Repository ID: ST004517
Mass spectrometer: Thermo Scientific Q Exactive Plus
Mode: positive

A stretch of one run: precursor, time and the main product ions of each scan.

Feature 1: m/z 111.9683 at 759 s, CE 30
strong (>30%): 68.5078 97.4250
medium (5-30%): 63.2752 68.3867 68.5051 89.5924

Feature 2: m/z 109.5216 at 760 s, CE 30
strong (>30%): 51.0387 68.9728 83.9257 87.0024

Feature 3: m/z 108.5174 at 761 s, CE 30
strong (>30%): 53.5606 57.8336 83.9081 103.1843

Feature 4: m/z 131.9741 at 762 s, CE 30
strong (>30%): 67.9078 67.9119 88.0043 89.0022 97.0094 98.0073
medium (5-30%): 72.9377 78.9642 96.0643 111.0206 115.9643 129.0552

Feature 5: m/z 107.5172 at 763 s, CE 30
strong (>30%): 97.4238
medium (5-30%): 89.9642 95.8442 96.4170

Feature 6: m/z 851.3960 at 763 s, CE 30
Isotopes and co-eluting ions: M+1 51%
strong (>30%): 437.1931
medium (5-30%): 438.1966

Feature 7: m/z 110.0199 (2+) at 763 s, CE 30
strong (>30%): 69.0231 97.4253 120.0034 183.6293
medium (5-30%): 52.6682 68.4566

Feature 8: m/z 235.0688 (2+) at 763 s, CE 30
strong (>30%): 107.0855 135.0803
medium (5-30%): 91.0541 105.0698 108.0888 119.0855 136.0837 144.9583 162.9688 207.0103 209.0261 225.0209 248.0372 249.0204
weak (<5%): 72.9375 90.9477 109.0647 132.9582 133.0647 188.9843 200.9841 251.0366 267.0314

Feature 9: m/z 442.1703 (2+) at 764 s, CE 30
strong (>30%): 119.0856 135.0805 241.0617
medium (5-30%): 69.0341 107.0856 120.0890 136.0839 144.9584 174.0251 200.9846 207.0107 218.9954 225.0211 241.5634 242.0624 249.0206 281.1386 308.0986 308.6002 335.0580 347.0431 353.0689 469.1312
weak (<5%): 129.0547 132.9584 133.0647 188.9846 237.0059

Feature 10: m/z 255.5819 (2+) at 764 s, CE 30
strong (>30%): 107.0856 135.0804
medium (5-30%): 119.0856 136.0839 144.9584 207.0106 209.0267 225.0212 249.0209
weak (<5%): 91.0542 108.0889 162.9690 188.9846 200.9847 248.0377 251.0376 263.0367 267.0316

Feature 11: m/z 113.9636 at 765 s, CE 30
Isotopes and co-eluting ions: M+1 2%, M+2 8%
strong (>30%): 97.4235
medium (5-30%): 58.0310

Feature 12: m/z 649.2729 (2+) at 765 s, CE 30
strong (>30%): 101.0598 110.0363 117.0912 119.0857 133.0861 149.0234 177.1123 193.0498 206.0578 302.0795
medium (5-30%): 103.0393 115.0755 124.0808 131.0700 135.0804 175.1329 184.0442 206.5593 221.1386 237.0761 281.1024 302.5805 308.0979 385.0924 398.1010 429.1205 525.1301 883.3414

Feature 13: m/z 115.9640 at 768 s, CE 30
strong (>30%): 52.7093 62.8970 67.8958 70.9010 73.7014 74.6967 96.5442 101.1487

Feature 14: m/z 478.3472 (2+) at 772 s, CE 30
strong (>30%): 117.0911 175.1331
medium (5-30%): 67.9291 87.0444 89.0599 97.4234 99.0803 101.0599 115.0756 118.0945 133.0858 165.0911 177.1124 233.1750 283.1757 590.4130 648.4535 649.4538 706.4938 707.4974 764.5349
weak (<5%): 95.0858 101.0960 291.2172 461.3249 469.8352 631.4246 765.5409

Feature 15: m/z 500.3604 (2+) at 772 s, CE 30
strong (>30%): 117.0910 175.1330
medium (5-30%): 87.0441 89.0598 101.0597 115.0754 118.0946 126.0220 128.0179 133.0860 177.1121 193.0498 233.1753 291.2169 327.2018 634.4374 692.4803 693.4818 750.5209 751.5226 808.5630 809.5662
weak (<5%): 99.0806 349.2570 385.2420 491.8473 576.4012 635.4439

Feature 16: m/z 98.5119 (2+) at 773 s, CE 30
strong (>30%): 56.9429 57.9355 72.9376 81.0702 87.0043 90.9476 113.9637
medium (5-30%): 55.2140 55.9351 60.8886 62.5617 63.7320 70.0683 79.0546 84.4974 96.0094 97.0099 98.5121 115.9641 116.9718 121.7120 131.9743 174.6419 185.1914

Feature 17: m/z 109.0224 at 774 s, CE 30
strong (>30%): 70.1971 71.8954 87.6114 97.4256

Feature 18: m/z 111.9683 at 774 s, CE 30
strong (>30%): 68.0168 97.4264
medium (5-30%): 54.9262 58.1812 65.5723 67.1745 67.1821 72.1704 74.4464 81.6451 83.1466 86.1558 94.9530 106.6082

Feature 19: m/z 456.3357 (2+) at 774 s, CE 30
strong (>30%): 101.0598 117.0911 175.1331
medium (5-30%): 68.9429 87.0443 89.0599 97.4251 99.0805 102.0632 103.0646 115.0757 133.0859 177.1126 233.1748 239.1493 546.3834 604.4271 662.4689 663.4702 720.5081
weak (<5%): 68.9462 118.0940 165.0908 234.1775 291.2182 587.4044 721.5137 772.4662

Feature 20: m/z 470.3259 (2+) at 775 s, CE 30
strong (>30%): 85.0286 470.3268
medium (5-30%): 67.0548 79.0546 81.0702 91.0543 93.0700 95.0855 105.0699 131.0856
weak (<5%): 107.0856 117.0700 119.0856 121.1012 129.0699 144.1021 411.2528

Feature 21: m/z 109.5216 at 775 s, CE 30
strong (>30%): 68.4318 97.4268
medium (5-30%): 69.9595 80.9719 97.4213 97.8475 100.5515 104.8263

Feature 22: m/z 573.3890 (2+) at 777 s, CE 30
strong (>30%): 101.0598
medium (5-30%): 87.0442 89.0599 117.0911 133.0859 175.1328 177.1121 573.3916 854.5737
weak (<5%): 102.0631 110.0363 115.0755 193.0499 206.0576 738.4838 796.5244

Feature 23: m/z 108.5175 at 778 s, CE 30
strong (>30%): 54.5698 56.2735 69.4918 70.6783 97.4264 102.1874 105.3763

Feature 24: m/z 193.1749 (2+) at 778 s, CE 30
strong (>30%): 84.0810 170.1723
medium (5-30%): 57.0706 68.4195 71.0861 86.0966 135.0442 149.0236 170.6740 179.1778 190.6851
weak (<5%): 85.0846 85.1017 86.0786 92.0785 269.2585

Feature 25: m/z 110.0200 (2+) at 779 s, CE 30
strong (>30%): 67.8067 67.8109 97.4264
medium (5-30%): 57.3529 58.4339 64.2874 79.0326 97.4206 104.7919 129.5737 132.4600

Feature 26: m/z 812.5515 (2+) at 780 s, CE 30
strong (>30%): 357.2792 411.1985
medium (5-30%): 358.2825 409.1822 412.2019 429.2090 430.2122 447.2199 785.4807 803.4913 804.4944 821.5019
weak (<5%): 135.1169 147.1170 149.1328 161.1327 175.1481 201.1639 215.1799 247.1694 275.2009 339.2688 448.2229 449.2205 465.2306 786.4835 822.5046

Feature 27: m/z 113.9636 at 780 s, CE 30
strong (>30%): 97.4238
medium (5-30%): 54.8245 54.9197 56.8766 88.6943 92.4209

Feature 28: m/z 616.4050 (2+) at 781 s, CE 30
strong (>30%): 357.2791 411.1985
medium (5-30%): 87.0442 89.0598 101.0597 117.0911 133.0861 286.0691 358.2824 409.1821 412.2008 429.2091 447.2195 465.2307 785.4839 803.4908 821.5037
weak (<5%): 95.0855 110.0364 135.1167 161.1325 175.1328 175.1483 177.1127 201.1640 275.2013 430.2146 804.4880

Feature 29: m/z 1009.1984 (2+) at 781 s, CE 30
strong (>30%): 357.2792 411.1985
medium (5-30%): 358.2826 412.2017 429.2083 430.2115 447.2195 448.2234 449.2212 589.3928 785.4786 803.4899 804.4935 821.5047
weak (<5%): 161.1324 175.1483 193.0499 215.1797 339.2698 409.1834 452.2239 589.8933 598.3951 599.3971 776.5349 777.0306 786.4951 822.5123

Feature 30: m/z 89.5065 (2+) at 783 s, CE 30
strong (>30%): 87.0042 113.9637 131.9742
medium (5-30%): 55.9350 72.9376 77.9991 96.0093 98.5120 108.9583 115.9639 154.9903
weak (<5%): 75.4965 87.5057 88.0043 97.0095

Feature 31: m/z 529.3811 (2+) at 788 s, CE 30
strong (>30%): 87.0442 117.0910 175.1329
medium (5-30%): 89.0598 97.4243 99.0804 101.0598 115.0754 118.0944 133.0859 177.1125 233.1750 256.2641 692.4803 750.5204 751.5191 808.5611 809.5597 866.6159
weak (<5%): 101.0961 131.0703 193.0484 327.2010 349.2601 385.2435 520.8671 634.4359 867.6046

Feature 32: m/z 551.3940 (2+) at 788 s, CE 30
strong (>30%): 89.0599 117.0910 175.1328
medium (5-30%): 87.0442 97.4271 99.0804 101.0598 110.0363 115.0750 133.0860 177.1121 193.0500 233.1746 237.0764 678.4647 736.5029 794.5502 795.5479 852.5882 910.6290
weak (<5%): 101.0961 131.0705 149.0243 206.0581 291.2155 371.2294 772.4759 853.5817

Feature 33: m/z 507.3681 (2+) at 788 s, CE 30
strong (>30%): 87.0442 117.0910 175.1328
medium (5-30%): 89.0598 99.0802 101.0598 115.0754 118.0944 133.0860 177.1122 233.1749 283.1729 648.4537 706.4952 707.5014 764.5348 765.5366 822.5820
weak (<5%): 81.0701 101.0962 238.1230 291.2171 341.2160 823.5786

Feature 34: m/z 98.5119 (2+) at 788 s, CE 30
strong (>30%): 56.9429 57.9354 72.9376 81.0702 87.0041 113.9637
medium (5-30%): 55.9349 65.8155 68.4138 70.0706 71.9299 73.2433 75.8842 76.4967 79.0548 79.2263 83.0558 85.5872 88.0596 90.9479 96.0096 97.0095 98.5121 115.9647 116.9721 131.9743 162.6268 193.1241

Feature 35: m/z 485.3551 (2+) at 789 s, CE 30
strong (>30%): 87.0442 117.0910 175.1330
medium (5-30%): 89.0598 99.0804 101.0599 115.0755 118.0943 133.0858 233.1749 239.1485 313.2728 445.2028 463.2104 662.4626 720.5096 721.5135 778.5516
weak (<5%): 97.4215 176.1364 291.2170 297.1906 468.3322 476.8415 604.4248 645.4416 663.4714 779.5535

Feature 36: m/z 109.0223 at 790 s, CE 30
strong (>30%): 67.9994 68.0035
medium (5-30%): 50.9714

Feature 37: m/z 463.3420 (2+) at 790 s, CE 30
strong (>30%): 117.0910 175.1326
medium (5-30%): 68.5359 87.0442 89.0597 99.0803 115.0755 118.0941 133.0858 177.1119 195.1235 233.1752 291.2159 331.0817 463.3398 618.4400 676.4850 677.4838 734.5255
weak (<5%): 68.5399 101.0596 253.1652 349.2575 407.2987 446.3170 446.8193 560.3994 619.4435

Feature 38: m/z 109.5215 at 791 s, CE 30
strong (>30%): 56.4594 57.5801 63.8828 71.4390 71.9493 74.1226 79.7487

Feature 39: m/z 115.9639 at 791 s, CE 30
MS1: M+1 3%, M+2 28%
strong (>30%): 68.5861 97.4213 97.4270
medium (5-30%): 59.2285 68.2304

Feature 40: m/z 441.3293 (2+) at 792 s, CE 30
strong (>30%): 117.0910 175.1329
medium (5-30%): 69.0706 69.1299 87.0443 89.0600 95.0856 99.0806 101.0958 107.0856 109.1013 115.0757 133.0860 151.0761 151.0967 165.0913 191.1288 233.1750 574.4131 632.4577 690.4974
weak (<5%): 97.4240 103.0757 133.1015 159.1039 557.3846 691.5159 828.7585

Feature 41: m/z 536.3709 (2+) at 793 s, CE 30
strong (>30%): 101.0597
medium (5-30%): 87.0442 89.0598 117.0910 133.0860 175.1331 455.2636 473.2712 491.2820 780.5280
weak (<5%): 102.0626 177.1125 299.0625 722.4957 838.5713

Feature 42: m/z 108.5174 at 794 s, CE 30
strong (>30%): 97.4254
medium (5-30%): 90.0096

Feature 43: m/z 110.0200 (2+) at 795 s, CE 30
strong (>30%): 72.1086 85.9741 97.4214 97.4282

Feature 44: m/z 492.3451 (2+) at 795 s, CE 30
strong (>30%): 101.0598
medium (5-30%): 89.0599 117.0911 133.0858 692.4852
weak (<5%): 102.0632 175.1332 634.4384 750.5283

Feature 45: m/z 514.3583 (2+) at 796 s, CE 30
strong (>30%): 101.0598
medium (5-30%): 87.0443 89.0600 117.0910 133.0859 151.0761 175.1332 736.5056
weak (<5%): 102.0632 115.0754 233.1749 514.3584 678.4626 794.5469

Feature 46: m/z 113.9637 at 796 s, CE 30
strong (>30%): 68.7107 97.4250
medium (5-30%): 55.0241 66.7856 79.1000 99.7885 102.0384

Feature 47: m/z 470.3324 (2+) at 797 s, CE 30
strong (>30%): 101.0597
medium (5-30%): 89.0599 117.0910 151.0755 203.1065 409.3094 648.4507
weak (<5%): 85.0285 87.0442 95.0854 102.0629 133.0855 175.1330 191.1070 706.4922

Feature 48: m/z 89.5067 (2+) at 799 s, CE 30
strong (>30%): 87.0042 113.9637 131.9743
medium (5-30%): 55.9351 72.9376 75.4965 77.9991 96.0093 98.5121 108.9584 115.9641 154.9903
weak (<5%): 74.9980 87.5057 88.0043 89.5068 97.0096 110.0201 133.9746

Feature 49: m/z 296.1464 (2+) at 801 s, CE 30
strong (>30%): 57.0705 71.0859 85.1013 95.0856 256.0029 312.0300 330.0406
medium (5-30%): 67.0548 69.0705 81.0699 83.0858 86.0968 97.1012 104.1068 109.1010 123.1175 156.5185 165.5237 184.0730 193.5368 214.9401 239.2379 240.0989 252.9559 274.0131 275.6330 284.6396 296.1453

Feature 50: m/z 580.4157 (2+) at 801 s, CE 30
strong (>30%): 89.0598 117.0910 175.1329
medium (5-30%): 87.0442 97.4257 99.0805 101.0597 115.0754 118.0946 133.0859 177.1119 193.0497 233.1751 736.5071 794.5494 852.5911 910.6282 968.6752
weak (<5%): 110.0365 149.0241 176.1360 206.0583 291.2169 371.2275 580.4079 678.4624 795.5499 911.6317

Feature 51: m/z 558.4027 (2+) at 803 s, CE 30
strong (>30%): 87.0442 89.0599 117.0911 175.1331
medium (5-30%): 97.4222 99.0808 101.0598 115.0755 133.0860 177.1128 233.1753 291.2184 327.2024 692.4801 750.5181 751.5256 808.5625 809.5676 866.6078 924.6491
weak (<5%): 101.0966 110.0367 193.0501 237.0766 867.5977
